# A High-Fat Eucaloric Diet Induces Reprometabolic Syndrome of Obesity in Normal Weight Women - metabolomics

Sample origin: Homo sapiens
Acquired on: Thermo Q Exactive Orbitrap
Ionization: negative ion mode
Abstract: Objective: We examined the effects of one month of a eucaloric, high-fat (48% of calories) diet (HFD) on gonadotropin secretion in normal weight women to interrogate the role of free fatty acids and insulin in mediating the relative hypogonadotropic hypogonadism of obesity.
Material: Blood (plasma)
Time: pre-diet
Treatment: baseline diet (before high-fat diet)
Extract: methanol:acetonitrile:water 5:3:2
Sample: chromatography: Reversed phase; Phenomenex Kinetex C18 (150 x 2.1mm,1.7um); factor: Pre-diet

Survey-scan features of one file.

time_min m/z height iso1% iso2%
1.89 361.082 5.1e4 - -
1.89 159.893 4.9e4 - -
1.89 117.931 4.2e4 - -
1.89 619.289 1.9e5 41 -
1.89 452.279 1.2e5 - -
1.89 321.174 1.0e5 - -
1.89 194.988 9.8e4 - -
1.89 583.257 8.6e4 - -
1.89 590.311 6.1e4 - -
1.89 526.315 5.1e4 - -
1.90 664.348 2.4e5 39 -
1.90 116.932 2.0e5 - -
1.90 116.924 1.9e5 - -
1.90 116.923 1.8e5 - -
1.90 551.254 1.7e5 43 -
1.90 634.337 1.3e5 50 -
1.90 595.495 1.3e5 - -
1.90 595.289 1.2e5 - -
1.90 105.018 1.1e5 - -
1.90 379.156 6.6e4 - -
1.90 744.410 6.5e4 - -
1.90 117.054 6.4e4 - -
1.90 116.893 6.3e4 - -
1.90 389.237 5.6e4 - -
1.90 636.352 5.2e4 - -
1.90 279.164 3.3e5 - -
1.90 211.046 2.6e5 - -
1.90 225.062 2.5e5 - -
1.90 248.080 2.1e5 24 -
1.90 801.942 1.3e5 75 -
1.90 512.299 1.2e5 - -
1.90 241.039 1.1e5 - -
1.90 255.160 1.0e5 - -
1.90 194.103 7.4e4 - -
1.90 253.144 7.2e4 - -
1.90 650.368 6.1e4 - -
1.90 139.039 5.2e4 - -
1.91 135.894 1.8e5 - -
1.91 261.026 1.1e5 - -
1.91 111.044 4.9e4 - -
